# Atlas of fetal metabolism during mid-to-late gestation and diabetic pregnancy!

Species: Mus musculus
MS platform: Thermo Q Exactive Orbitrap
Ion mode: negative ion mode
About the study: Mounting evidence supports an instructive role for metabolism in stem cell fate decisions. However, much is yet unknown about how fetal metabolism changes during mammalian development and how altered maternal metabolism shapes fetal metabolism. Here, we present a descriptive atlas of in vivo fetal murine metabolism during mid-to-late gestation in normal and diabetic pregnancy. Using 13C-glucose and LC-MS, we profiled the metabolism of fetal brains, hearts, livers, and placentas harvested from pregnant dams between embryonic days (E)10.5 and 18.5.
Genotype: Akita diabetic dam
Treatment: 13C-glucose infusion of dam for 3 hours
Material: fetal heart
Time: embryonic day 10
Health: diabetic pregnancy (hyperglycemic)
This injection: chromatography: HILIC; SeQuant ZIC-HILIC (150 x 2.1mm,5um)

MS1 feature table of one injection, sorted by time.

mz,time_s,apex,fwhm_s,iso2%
225.0138,663,5.5e4,41,-
189.1230,663,3.9e4,21,-
163.0134,663,3.5e4,21,-
167.9426,663,3.0e4,83,-
173.0438,663,2.4e4,38,-
174.0391,663,2.2e4,20,-
252.0377,663,2.1e4,38,-
554.8205,663,2.0e4,34,-
330.8779,663,1.5e4,65,-
229.0339,663,1.2e4,44,-
205.0338,666,3.0e5,17,-
133.0125,666,2.0e5,20,6
304.0772,666,1.6e5,17,-
177.0025,666,9.3e4,17,-
434.8621,666,6.9e4,38,-
207.0032,666,6.9e4,28,-
402.0536,666,4.7e4,17,-
252.9230,666,4.5e4,58,-
267.0346,666,3.2e4,20,-
356.8596,666,3.1e4,51,-
95.0234,666,2.9e4,20,-
215.0182,666,2.6e4,20,-
454.8368,666,2.2e4,45,-
285.1532,666,2.1e4,17,-
195.0497,666,1.9e4,61,-
161.0915,666,1.9e4,21,-
352.8597,666,1.9e4,48,-
267.0739,666,1.8e4,48,-
364.9816,666,1.6e4,21,-
254.0293,666,1.5e4,48,-
135.0281,666,1.4e4,38,-
476.8185,666,1.4e4,31,-
450.8253,666,1.4e4,28,-
478.8269,666,1.3e4,38,-
338.9869,666,1.3e4,31,-
481.9748,666,1.3e4,27,-
304.0595,670,4.5e5,17,-
131.0809,670,2.8e5,24,-
251.0401,670,1.2e5,24,-
170.9953,670,8.8e4,76,-
203.0181,670,8.4e4,27,-
166.9639,670,6.1e4,17,-
370.9982,670,5.2e4,24,-
273.0220,670,3.5e4,24,-
229.0582,670,3.1e4,21,-
204.9973,670,3.0e4,17,-
223.9936,670,2.1e4,24,-
163.0233,670,2.0e4,17,-
267.0052,670,2.0e4,20,-
245.0290,670,1.9e4,62,-
294.9039,670,1.9e4,89,-
392.9805,670,1.9e4,24,-
124.0024,670,1.8e4,17,-
234.9123,670,1.8e4,51,-
205.0493,670,1.7e4,24,-
490.9577,670,1.5e4,17,-
306.9976,670,1.5e4,17,-
249.0140,670,1.5e4,69,-
289.0560,670,1.4e4,117,-
623.9676,670,1.3e4,27,-
143.0333,673,3.3e4,84,-
213.0027,673,2.3e4,21,-
178.0243,673,2.1e4,31,-
330.0377,673,2.0e4,86,-
313.0144,673,1.8e4,17,-
194.0283,673,1.7e4,38,-
199.0230,673,1.6e4,17,-
261.0240,673,1.3e4,31,-
198.0141,677,1.5e5,20,-
116.9813,677,1.0e5,24,-
126.0292,677,6.4e4,20,-
161.0438,677,6.1e4,24,-
422.0855,677,3.1e4,17,-
247.0446,677,2.0e4,41,-
240.8885,677,1.9e4,79,-
204.0035,677,1.6e4,20,-
158.9424,680,1.6e5,86,-
136.9604,680,1.1e5,93,-
224.9143,680,8.0e4,83,-
286.0119,680,7.5e4,86,-
192.9180,680,5.2e4,86,-
99.0071,680,4.3e4,20,-
234.0031,680,3.1e4,24,-
449.9965,680,2.3e4,73,-
182.9817,680,1.4e4,59,-
210.0029,683,1.3e5,41,-
386.0317,683,3.5e4,17,-
179.0196,683,2.7e4,17,-
174.9163,683,2.6e4,83,-
258.8903,683,2.2e4,72,-
234.9248,683,1.4e4,83,-
163.9973,687,1.8e5,24,-
197.0076,687,1.7e5,20,-
320.8355,687,2.9e4,20,-
242.8587,687,2.6e4,20,-
184.9512,687,2.5e4,187,-
253.0379,687,2.1e4,14,-
223.0093,687,1.9e4,48,-
317.8358,687,1.8e4,17,-
236.8602,687,1.7e4,17,-
320.8240,687,1.3e4,13,-
240.8694,690,3.5e5,20,-
162.8917,690,2.5e5,20,-
238.8687,690,2.4e5,20,-
237.8698,690,2.3e5,20,-
234.8708,690,2.0e5,20,-
160.8910,690,1.5e5,20,-
159.8922,690,1.5e5,20,-
236.8687,690,1.3e5,20,-
242.8715,690,1.3e5,20,-
156.8931,690,1.3e5,20,-
239.8700,690,1.3e5,20,-
164.8938,690,9.6e4,20,-
161.8923,690,8.8e4,20,-
158.8914,690,8.3e4,20,-
136.9479,690,3.4e4,89,-
182.9791,690,2.8e4,45,-
182.9459,690,2.7e4,79,-
262.8515,690,2.2e4,13,-
156.9470,690,2.2e4,89,-
314.8371,690,2.2e4,13,-
300.8834,690,2.0e4,76,-
241.8688,690,2.0e4,13,-
322.8242,690,1.8e4,17,-
318.8348,690,1.7e4,17,-
239.8589,690,1.6e4,17,-
309.8544,690,1.6e4,13,-
244.8606,690,1.5e4,13,-
226.9932,690,1.3e4,17,-
251.0184,690,1.3e4,13,-
127.0132,694,1.4e5,17,-
189.0025,694,8.4e4,17,-
156.0285,694,5.8e4,20,-
187.1186,694,3.3e4,24,-
231.0133,694,1.9e4,42,-
236.0186,694,1.3e4,44,-
181.0241,694,1.3e4,13,-
242.0292,694,1.2e4,24,-
579.0240,697,3.6e5,17,-
156.0034,697,3.2e5,20,-
585.0442,697,2.0e5,17,14
582.0340,697,1.1e5,17,-
581.0305,697,1.1e5,17,-
584.0407,697,5.5e4,17,-
112.0136,697,5.4e4,20,-
111.0183,697,4.3e4,31,-
207.9871,697,4.0e4,24,-
601.0065,697,3.4e4,17,-
249.0239,697,2.3e4,34,-
264.9071,697,2.2e4,76,-
289.0087,697,2.2e4,13,-
218.0292,697,2.1e4,48,-
698.9831,697,1.8e4,17,-
402.9928,697,1.8e4,13,-
622.9884,697,1.5e4,13,-
173.0075,700,4.4e5,17,-
85.0279,700,1.1e5,24,-
204.9974,700,6.6e4,17,-
159.1122,700,3.8e4,21,-
279.0714,700,3.6e4,24,-
233.0289,700,3.4e4,69,-
182.0081,700,3.0e4,17,-
189.9801,700,2.7e4,24,-
235.0234,700,2.4e4,21,-
183.0263,700,2.2e4,42,-
275.0397,700,1.4e4,30,-
166.0129,704,1.3e5,24,-
225.0025,704,8.4e4,17,-
96.9585,704,6.5e4,25,-
156.9415,704,5.7e4,83,-
225.9979,704,3.7e4,21,-
176.9403,704,3.1e4,86,-
180.0286,704,2.6e4,24,-
222.9983,704,2.0e4,48,-
247.0083,707,3.2e4,25,-
307.9938,707,2.6e4,83,-
273.8820,707,2.0e4,28,-
96.9927,707,1.3e4,45,-
196.8933,711,2.7e5,35,-
195.9043,711,9.0e4,45,-
272.8821,711,8.0e4,28,-
182.9351,711,6.8e4,58,-
274.8711,711,4.0e4,35,-
197.8934,711,3.0e4,38,-
206.9483,711,1.9e4,79,-
204.9117,711,1.7e4,83,-
521.9807,711,1.7e4,25,-
116.9124,711,1.5e4,31,-
272.0175,711,1.4e4,79,-
117.9270,714,1.8e5,45,-
203.0181,714,4.7e4,21,-
192.9100,714,3.0e4,48,-
178.8830,714,2.3e4,38,-
236.8861,714,2.1e4,45,-
196.9018,714,1.9e4,48,-
228.9305,714,1.9e4,72,-
194.9003,714,1.8e4,28,-
116.9225,714,1.5e4,38,-
253.0851,714,1.3e4,353,-
139.9735,718,7.7e4,21,-
216.8523,718,6.2e4,25,-
184.9663,718,5.9e4,96,-
323.1444,718,4.6e4,32,-
118.9252,718,4.5e4,48,-
207.0031,718,4.0e4,25,-
134.8930,718,3.5e4,38,-
316.8882,718,3.4e4,35,-
240.9069,718,3.0e4,14,-
222.9136,718,2.7e4,69,-
138.9088,718,2.0e4,42,-
380.8671,718,2.0e4,55,-
250.9464,718,1.8e4,83,-
290.0282,718,1.8e4,79,-
390.9502,718,1.6e4,14,-
322.8828,718,1.5e4,28,-
217.8525,718,1.5e4,21,-
184.9362,718,1.4e4,83,-
114.9324,721,7.9e4,45,-
204.0135,721,7.2e4,17,-
188.9378,721,5.0e4,86,-
132.0285,721,4.2e4,28,-
204.0036,721,3.2e4,21,-
300.9010,721,3.1e4,35,-
280.9085,721,2.4e4,72,-
260.9089,721,2.2e4,161,-
222.9237,721,2.1e4,38,-
156.9195,721,1.3e4,35,-
143.9139,725,2.4e5,48,-
99.9241,725,2.9e4,55,-
144.9141,725,2.8e4,45,-
187.9037,725,2.0e4,42,-
190.9973,725,1.9e4,17,-
179.0335,725,1.5e4,52,-
116.9407,725,1.4e4,38,-
356.8964,725,1.3e4,75,-
241.0089,728,4.9e4,38,-
240.0136,728,2.0e4,59,-
176.0088,728,1.9e4,17,-
208.9745,728,1.7e4,14,-
160.0233,728,1.4e4,69,-
131.9922,732,9.3e4,17,-
200.9418,732,6.1e4,137,-
174.9868,732,2.7e4,17,-
358.8850,732,2.2e4,72,-
327.0302,732,2.1e4,37,-
287.0378,735,7.9e4,37,-
96.9583,735,5.8e4,20,-
285.0363,735,2.7e4,41,-
281.0208,735,2.7e4,41,-
171.0032,735,2.5e4,14,-
265.0438,735,2.0e4,41,-
363.0199,735,1.5e4,30,-
203.0549,735,1.4e4,30,-
253.0341,735,1.3e4,71,-
96.9710,735,1.2e4,31,-
210.0029,739,3.4e5,20,-
115.9190,739,1.4e5,20,-
245.0223,739,1.1e5,20,-
385.0141,739,8.4e4,27,-
145.0764,739,4.9e4,17,-
278.9193,739,4.5e4,69,-
319.0618,739,4.0e4,20,-
201.0320,739,3.7e4,20,-
476.1427,739,3.4e4,30,-
100.9320,739,3.3e4,20,-
122.0230,739,3.1e4,31,-
225.0064,739,2.4e4,20,-
250.9932,739,2.1e4,20,-
363.0320,739,2.0e4,27,-
455.1248,739,2.0e4,24,-
228.0135,739,1.9e4,27,-
378.9967,739,1.9e4,30,-
381.2012,739,1.8e4,234,-
156.0650,739,1.7e4,498,-
116.9192,739,1.6e4,17,-
428.9950,739,1.5e4,24,-
237.0027,739,1.5e4,14,-
226.1071,739,1.4e4,150,-
199.0962,739,1.3e4,455,-
310.0042,739,1.3e4,20,-
349.0294,739,1.2e4,27,-
237.1231,742,4.1e5,85,-
169.0966,742,3.6e5,27,4
313.1843,742,3.0e5,24,-
185.0891,742,2.7e5,30,-
243.0739,742,1.5e5,24,-
154.0604,742,1.4e5,27,-
229.0791,742,1.1e5,24,-
291.2026,742,1.1e5,20,-
219.0649,742,8.4e4,34,-
210.9903,742,7.8e4,20,-
433.1425,742,7.8e4,24,-
173.0074,742,5.7e4,17,-
251.0612,742,5.3e4,30,-
356.1845,742,5.0e4,24,-
241.0848,742,4.7e4,27,-
146.0936,742,4.5e4,17,-
182.8963,742,4.3e4,41,-
223.0866,742,4.2e4,44,-
347.1595,742,4.2e4,24,-
427.1255,742,4.0e4,24,-
331.1821,742,3.8e4,24,-
281.0295,742,3.7e4,27,-
351.1812,742,3.6e4,24,-
353.1766,742,3.6e4,24,-
269.0719,742,3.6e4,30,-
238.1071,742,3.6e4,176,-
334.1402,742,3.5e4,30,-
160.9337,742,3.3e4,57,-
345.0580,742,3.1e4,30,-
411.1483,742,2.9e4,24,-
447.0061,742,2.5e4,30,-
139.0053,742,2.3e4,48,-
419.1480,742,2.2e4,17,-
140.0700,742,2.1e4,379,-
223.9935,742,2.1e4,17,-
184.0597,742,1.8e4,244,-
425.0240,742,1.7e4,27,-
188.0914,742,1.7e4,51,-
343.0324,742,1.6e4,27,-
199.9455,742,1.6e4,127,-
371.1743,742,1.5e4,17,-
245.0531,742,1.5e4,17,-
547.0833,742,1.5e4,14,-
124.0057,742,1.5e4,37,-
295.0664,742,1.4e4,27,-
233.1017,742,1.2e4,181,-
369.0286,742,1.2e4,20,-
175.0232,745,8.8e4,20,-
239.1388,745,7.9e4,448,-
138.9858,745,5.7e4,130,-
185.0075,745,4.8e4,20,-
291.0538,745,3.0e4,30,-
219.0131,745,2.6e4,20,-
293.0779,745,2.5e4,27,-
247.0447,745,2.3e4,34,-
227.0181,745,2.1e4,14,-
413.1347,745,2.1e4,20,-
285.0917,745,2.1e4,24,-
553.1016,745,1.9e4,14,-
293.1746,745,1.9e4,472,-
351.0182,745,1.8e4,27,-
213.0026,745,1.8e4,20,-
171.0760,745,1.6e4,401,-
145.0856,745,1.5e4,34,-
267.0353,745,1.4e4,20,-
397.1658,745,1.4e4,17,-
449.1062,745,1.4e4,20,-
297.1516,745,1.3e4,425,-
198.9869,749,2.3e5,17,-
203.0871,749,5.2e4,34,-
182.0080,749,4.0e4,24,-
315.0593,749,1.9e4,34,-
179.0084,749,1.6e4,17,-
95.9744,749,1.6e4,14,-
137.9895,749,1.6e4,123,-
317.0484,749,1.5e4,24,-
292.0812,749,1.3e4,24,-
164.0336,749,1.2e4,88,-
225.9979,752,1.3e5,20,-
234.0030,752,8.5e4,20,-
188.9926,752,5.7e4,27,-
184.9663,752,5.2e4,37,-
166.9714,752,2.6e4,99,-
226.0090,752,2.1e4,27,-
245.0289,752,1.3e4,20,-
138.0292,752,1.2e4,20,-
320.0606,755,4.2e5,17,5
252.0137,755,1.2e5,20,-
302.0502,755,9.0e4,17,-
233.0289,755,7.2e4,23,-
342.0425,755,3.5e4,17,-
182.0193,755,2.5e4,30,-
244.9491,755,2.5e4,109,-
206.0080,755,2.4e4,17,-
190.0128,755,2.3e4,24,-
208.0235,755,1.4e4,17,-
189.0389,759,3.8e4,20,-
242.9600,759,2.3e4,134,-
159.5258,759,2.1e4,13,-
129.9986,759,1.2e4,394,-
164.9823,762,7.9e4,123,-
253.0089,762,2.9e4,33,-
341.1900,765,5.4e4,23,-
239.0183,765,4.4e4,34,-
241.9929,765,2.6e4,20,-
216.8524,765,1.3e4,13,-
182.9271,769,2.4e4,37,-
167.0083,769,1.9e4,17,-
184.9681,769,1.7e4,55,-
453.0300,769,1.4e4,27,-
131.0809,772,4.1e5,27,-
445.1908,772,7.3e4,20,-
467.1728,772,4.5e4,24,-
104.9984,772,2.9e4,130,-
373.0641,772,2.6e4,30,-
211.0586,772,2.6e4,33,-
619.3015,772,2.2e4,13,-
321.0834,772,2.1e4,27,-
173.1090,772,2.0e4,33,-
